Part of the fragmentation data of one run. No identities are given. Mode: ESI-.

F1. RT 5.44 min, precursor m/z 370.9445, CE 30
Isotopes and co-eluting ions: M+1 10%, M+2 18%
over 10%:
174.9892,156.9838,131.0010
up to 10%:
59.0145

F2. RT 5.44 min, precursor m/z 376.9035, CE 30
over 10%:
238.8595,236.8626,59.0118,182.9171,98.9474
up to 10%:
117.0541

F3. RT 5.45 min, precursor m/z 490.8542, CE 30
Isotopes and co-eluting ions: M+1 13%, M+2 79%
over 10%:
156.9891,59.0156,236.8522,294.9026
up to 10%:
238.8542,286.8821,330.8812,294.8853

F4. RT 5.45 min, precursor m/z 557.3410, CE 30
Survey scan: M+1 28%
over 10%:
334.8405,513.3097,539.2828,513.2738,157.9955
up to 10%:
236.8512,156.9829,60.9934,236.8612

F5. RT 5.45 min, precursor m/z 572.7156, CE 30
over 10%:
374.7721,376.7767,376.7624,430.7473,376.9084,236.8595,474.7053,156.9908,376.8063
up to 10%:
278.9339,557.3452,516.6965,59.0156

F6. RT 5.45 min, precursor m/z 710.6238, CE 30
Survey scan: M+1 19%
over 10%:
512.6938,514.6903,512.6669,416.8479
up to 10%:
612.6381,59.0140

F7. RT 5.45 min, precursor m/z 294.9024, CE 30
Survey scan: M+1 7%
over 10%:
59.0149
up to 10%:
238.8667,94.9797

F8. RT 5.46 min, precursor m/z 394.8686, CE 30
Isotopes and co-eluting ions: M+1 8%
over 10%:
59.0146,156.9908,270.8442,198.8933
up to 10%:
252.8363,252.8894,158.9855,198.9487

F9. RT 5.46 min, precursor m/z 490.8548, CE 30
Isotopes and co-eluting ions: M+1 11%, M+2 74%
over 10%:
156.9873,59.0143,366.8364,294.8995
up to 10%:
236.8643,238.8630,232.9081,196.9248

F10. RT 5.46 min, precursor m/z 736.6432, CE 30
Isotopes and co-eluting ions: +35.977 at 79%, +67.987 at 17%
over 10%:
568.6458,512.7058,514.6680,568.6564,512.6805,514.6960,612.6639,514.7186
up to 10%:
612.7011

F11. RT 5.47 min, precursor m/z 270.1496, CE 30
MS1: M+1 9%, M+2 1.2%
over 10%:
59.0152,141.1013,183.1296
up to 10%:
141.1085

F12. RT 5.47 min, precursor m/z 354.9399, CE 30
over 10%:
59.0143,156.9893
up to 10%:
114.9791,159.0153,158.9635,60.9956

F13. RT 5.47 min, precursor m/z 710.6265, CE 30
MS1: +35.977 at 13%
over 10%:
512.6914,568.6566,514.6908,648.6318,648.6078,514.8309
up to 10%:
612.6577,452.8964,612.6803,416.8411

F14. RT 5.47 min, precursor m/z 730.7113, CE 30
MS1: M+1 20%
over 10%:
472.7610,570.7377,588.7634,374.7758,544.6818,490.7796
up to 10%:
160.9488,570.7146,338.9509,588.7365,59.0154,436.9265

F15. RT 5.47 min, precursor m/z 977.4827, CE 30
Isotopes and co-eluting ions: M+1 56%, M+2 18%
over 10%:
977.4855,721.2512

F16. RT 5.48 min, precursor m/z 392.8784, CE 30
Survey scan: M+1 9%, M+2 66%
over 10%:
59.0146,156.9906,236.8617,238.8583
up to 10%:
336.8131,268.8701

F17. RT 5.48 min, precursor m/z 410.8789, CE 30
over 10%:
59.0142,156.9910,214.9180

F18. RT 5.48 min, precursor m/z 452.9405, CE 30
over 10%:
156.9901,59.0131
up to 10%:
159.0169,158.9589,158.9902,114.9789

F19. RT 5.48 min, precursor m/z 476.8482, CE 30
over 10%:
376.7794,182.9221,280.8979,238.8544,374.7879,278.9293,236.8695,156.9896,236.8556
up to 10%:
378.7647

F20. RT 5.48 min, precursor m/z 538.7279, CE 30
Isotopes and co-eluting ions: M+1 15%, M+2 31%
over 10%:
376.7722,432.7445,374.7838,236.8728,432.7214
up to 10%:
334.9023,236.9268

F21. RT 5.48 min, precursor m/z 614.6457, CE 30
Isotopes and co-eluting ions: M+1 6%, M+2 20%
over 10%:
514.6931,512.6948,320.8250,418.8229,320.8439
up to 10%:
418.8035,374.8286

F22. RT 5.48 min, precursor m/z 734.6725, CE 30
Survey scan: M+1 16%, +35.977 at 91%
over 10%:
610.6765,512.6783,530.6882,512.6913,610.6532,530.7189,432.7331,430.7357,634.6435,432.7520

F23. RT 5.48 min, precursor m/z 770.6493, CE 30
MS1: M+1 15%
over 10%:
512.6924,610.6593,628.6907,628.7059,530.7302

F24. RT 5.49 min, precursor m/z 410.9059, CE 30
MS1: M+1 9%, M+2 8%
over 10%:
117.0015,59.0130,156.9825,214.9365

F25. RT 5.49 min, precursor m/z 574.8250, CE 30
over 10%:
376.7599,512.6929,374.7811,432.7357,374.7583,378.8754,512.7133,280.8862,156.9935

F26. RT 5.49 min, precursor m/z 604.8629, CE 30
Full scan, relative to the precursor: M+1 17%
over 10%:
436.7372

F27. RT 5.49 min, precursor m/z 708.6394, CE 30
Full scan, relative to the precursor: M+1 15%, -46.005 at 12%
over 10%:
512.6779,584.6268,512.7329

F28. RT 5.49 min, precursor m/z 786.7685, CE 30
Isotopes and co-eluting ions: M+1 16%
over 10%:
448.8334,546.8075

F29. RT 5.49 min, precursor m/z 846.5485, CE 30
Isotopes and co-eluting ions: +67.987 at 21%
over 10%:
686.6006,508.8525,650.5908

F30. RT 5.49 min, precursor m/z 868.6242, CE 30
over 10%:
156.9953

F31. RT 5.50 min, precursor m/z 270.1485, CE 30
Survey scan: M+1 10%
over 10%:
59.0142,141.1006,183.1305
up to 10%:
151.0508

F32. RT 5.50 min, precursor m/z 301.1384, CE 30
over 10%:
238.8615,98.9476,59.0117,163.0936,60.9915,100.9457
up to 10%:
59.0199

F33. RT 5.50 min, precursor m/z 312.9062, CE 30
over 10%:
59.0135,116.9482,116.9566,117.0011

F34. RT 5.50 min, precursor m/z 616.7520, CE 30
over 10%:
516.6898,474.7861,376.7812,478.7148,474.7621

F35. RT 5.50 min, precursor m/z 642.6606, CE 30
over 10%:
474.7928,624.3542

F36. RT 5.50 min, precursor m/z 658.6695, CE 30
over 10%:
472.7451,496.7166,596.6265,552.6792,490.7516,374.7718,596.6683,460.7455,436.8078
up to 10%:
596.6899

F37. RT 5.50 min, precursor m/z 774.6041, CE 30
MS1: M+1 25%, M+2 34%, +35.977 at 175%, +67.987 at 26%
over 10%:
650.5994,668.6347,514.6797

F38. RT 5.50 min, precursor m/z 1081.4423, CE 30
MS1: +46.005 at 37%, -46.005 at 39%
over 10%:
156.9901

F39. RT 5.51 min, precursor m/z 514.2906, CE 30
over 10%:
236.8574,410.1610,376.7603,318.8597,496.2790,458.7370,439.1940,496.3008

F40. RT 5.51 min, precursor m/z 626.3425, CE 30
over 10%:
626.3499,374.7596,511.3233
up to 10%:
608.3565

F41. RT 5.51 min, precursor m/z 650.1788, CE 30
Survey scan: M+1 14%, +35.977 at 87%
over 10%:
590.2001,61.9889,512.6855,590.1696,587.1791,588.1782,606.1969,552.2422

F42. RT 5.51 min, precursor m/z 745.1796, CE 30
over 10%:
587.1803
up to 10%:
625.1114,156.9927,625.1505

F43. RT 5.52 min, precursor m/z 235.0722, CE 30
over 10%:
116.9496,75.0111

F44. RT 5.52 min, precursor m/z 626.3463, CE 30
over 10%:
626.3390,626.3663
up to 10%:
626.3851

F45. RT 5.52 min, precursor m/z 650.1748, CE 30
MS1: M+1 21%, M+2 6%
over 10%:
590.1934,61.9882
up to 10%:
588.1722,62.3833

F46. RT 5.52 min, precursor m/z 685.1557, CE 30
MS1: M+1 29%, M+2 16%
over 10%:
587.1806
up to 10%:
685.1594,667.2789

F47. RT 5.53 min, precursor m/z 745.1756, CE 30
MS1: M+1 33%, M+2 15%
over 10%:
587.1855
up to 10%:
685.1485,587.2604,587.2220

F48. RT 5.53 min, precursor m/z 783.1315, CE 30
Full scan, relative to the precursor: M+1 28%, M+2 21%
over 10%:
587.1834
up to 10%:
587.2195,685.1612,625.1407

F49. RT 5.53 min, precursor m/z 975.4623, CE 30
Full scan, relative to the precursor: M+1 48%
over 10%:
975.4794,975.5307,975.4265

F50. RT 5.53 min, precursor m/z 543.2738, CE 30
over 10%:
543.3356,543.2817

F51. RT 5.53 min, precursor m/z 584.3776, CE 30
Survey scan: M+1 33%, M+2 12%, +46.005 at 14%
over 10%:
584.3816,584.3327

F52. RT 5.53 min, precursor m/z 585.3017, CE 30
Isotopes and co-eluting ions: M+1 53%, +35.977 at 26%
over 10%:
585.3061,467.2223

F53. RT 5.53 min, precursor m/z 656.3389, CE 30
over 10%:
656.3353,496.7126,390.8040
up to 10%:
458.7377,434.7826

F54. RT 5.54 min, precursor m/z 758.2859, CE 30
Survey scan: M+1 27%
over 10%:
143.0854,598.6685,587.1816

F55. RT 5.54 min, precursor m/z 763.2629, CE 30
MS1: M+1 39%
over 10%:
175.0704,59.0146

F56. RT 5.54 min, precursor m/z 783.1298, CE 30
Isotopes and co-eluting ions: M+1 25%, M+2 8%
over 10%:
587.1792
up to 10%:
625.1495

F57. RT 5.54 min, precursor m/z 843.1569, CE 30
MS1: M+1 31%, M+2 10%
over 10%:
587.1775,685.1649
up to 10%:
587.2111,587.1533

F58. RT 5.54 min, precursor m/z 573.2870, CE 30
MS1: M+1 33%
over 10%:
555.2831,511.2457,397.2037,573.2844,380.1642,441.2296,538.2795,529.3376,494.2345
up to 10%:
222.1169,511.2769

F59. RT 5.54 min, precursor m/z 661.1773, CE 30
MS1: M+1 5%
over 10%:
587.1973,643.3173,72.9934

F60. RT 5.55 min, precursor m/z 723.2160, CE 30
over 10%:
625.1421,625.1208,135.0280
up to 10%:
75.0051

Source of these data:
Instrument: ABI Sciex 6600 TripleTOF
Sample: run type: pooled QC; method: HILIC, negative mode; sample source: holobiont; material: Holobiont; chromatography: HILIC; ACQUITY UPLC BEH Amide (100 x 2.1mm,1.7um)
Dataset: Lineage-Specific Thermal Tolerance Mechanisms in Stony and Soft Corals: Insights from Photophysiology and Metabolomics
